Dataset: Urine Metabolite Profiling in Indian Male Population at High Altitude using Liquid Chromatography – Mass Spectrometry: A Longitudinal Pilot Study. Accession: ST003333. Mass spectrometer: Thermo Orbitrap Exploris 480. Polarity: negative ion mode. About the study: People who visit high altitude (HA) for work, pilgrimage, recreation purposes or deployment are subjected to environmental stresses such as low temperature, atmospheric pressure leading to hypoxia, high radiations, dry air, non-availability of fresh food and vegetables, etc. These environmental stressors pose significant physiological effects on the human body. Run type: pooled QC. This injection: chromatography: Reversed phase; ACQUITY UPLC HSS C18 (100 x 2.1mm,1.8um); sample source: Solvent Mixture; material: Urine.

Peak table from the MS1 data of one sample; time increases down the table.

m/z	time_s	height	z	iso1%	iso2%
146.9382	2	9.9e6	-	-	-
336.8575	2	5.3e6	1	4	-
102.9486	2	5.0e6	-	-	-
136.9094	2	4.5e6	-	-	-
326.8287	2	3.4e6	-	-	-
164.8355	4	6.7e6	-	-	-
136.9096	5	2.5e6	-	-	-
179.0536	7	2.0e6	-	-	-
112.9854	11	2.0e6	-	-	-
127.0146	17	2.4e6	-	-	-
126.0306	22	4.3e6	-	-	-
193.8148	22	2.3e6	-	-	-
112.9853	23	1.9e6	-	-	-
193.8148	30	2.2e6	-	-	-
119.0347	31	3.3e6	-	-	-
127.0146	32	2.3e6	-	-	-
179.0536	33	2.1e6	-	-	-
126.0306	34	4.6e6	-	-	-
205.8388	35	2.7e6	-	-	-
257.8181	35	1.9e6	-	-	-
207.8359	36	2.9e6	-	-	-
148.9493	37	4.7e6	1	14	45
252.9003	37	2.6e6	1	25	102
376.9089	38	3.6e6	-	-	-
392.8864	38	3.3e6	1	23	58
278.9065	38	3.2e6	1	11	46
378.9061	38	2.8e6	1	28	30
304.9129	38	2.3e6	-	-	-
266.9238	38	2.0e6	-	-	-
516.8952	39	1.4e7	1	45	39
387.9387	39	1.3e7	-	-	-
500.9178	39	1.3e7	-	-	-
388.9350	39	1.2e7	1	28	15
130.9833	39	1.1e7	1	14	13
114.9885	39	1.0e7	1	14	14
501.9189	39	7.5e6	-	-	-
502.9147	39	7.3e6	-	-	-
532.8728	39	5.0e6	-	-	-
418.8930	39	4.6e6	-	-	-
614.8968	39	2.7e6	-	-	-
174.9554	40	1.6e7	1	3	-
159.9788	40	7.0e6	1	10	-
146.9607	40	3.0e6	-	-	-
276.9529	40	2.2e6	-	-	-
340.9450	41	6.5e6	-	-	-
356.9226	41	5.3e6	-	-	-
164.9344	42	1.5e7	-	-	-
186.9288	43	1.7e7	-	-	-
238.9000	43	1.7e7	-	-	-
216.9181	43	1.1e7	-	-	-
164.9469	43	1.0e7	-	-	-
358.8489	43	9.4e6	-	-	-
276.8463	43	7.1e6	-	-	-
260.8817	43	6.1e6	-	-	-
164.9564	43	3.8e6	-	-	-
154.9183	44	8.2e6	-	-	-
198.9172	44	4.5e6	-	-	-
296.8586	44	3.7e6	-	-	-
244.8872	44	2.2e6	-	-	-
374.8324	44	2.1e6	-	-	-
318.8311	44	1.9e6	-	-	-
135.0294	45	1.3e7	-	-	-
312.8325	45	1.9e6	-	-	-
234.8585	46	3.3e6	-	-	-
234.8679	46	2.8e6	-	-	-
108.9018	46	2.5e6	-	-	-
250.8324	46	1.9e6	-	-	-
154.0617	47	9.6e6	1	7	-
119.9468	47	9.1e6	-	-	-
154.9278	47	8.5e6	-	-	-
187.0372	47	8.2e6	-	-	-
151.0606	47	3.2e6	-	-	-
156.9247	47	2.8e6	-	-	-
217.0476	48	1.1e7	1	5	32
132.0299	48	7.8e6	-	-	-
117.0191	48	4.0e6	-	-	-
131.0345	48	3.6e6	-	-	-
145.0614	48	3.1e6	-	-	-
189.0343	48	3.0e6	-	-	-
279.0519	48	2.8e6	-	-	-
124.0071	48	2.8e6	-	-	-
336.8862	48	2.4e6	-	-	-
256.0583	49	1.7e7	1	8	30
187.0372	49	1.0e7	-	-	-
191.0553	49	9.8e6	1	6	-
129.0190	49	8.7e6	-	-	-
347.0736	49	7.7e6	-	-	-
193.0346	49	7.0e6	-	-	-
147.0294	49	6.7e6	-	-	-
185.0215	49	6.2e6	-	-	-
216.9276	49	5.0e6	-	-	-
245.0424	49	4.8e6	1	10	27
157.0361	49	4.8e6	-	-	-
181.0711	49	4.2e6	-	-	-
114.0194	49	4.2e6	-	-	-
176.0380	49	4.1e6	-	-	-
105.0191	49	4.0e6	-	-	-
251.0511	49	3.8e6	-	-	-
189.0874	49	3.3e6	-	-	-
275.0529	49	2.3e6	-	-	-
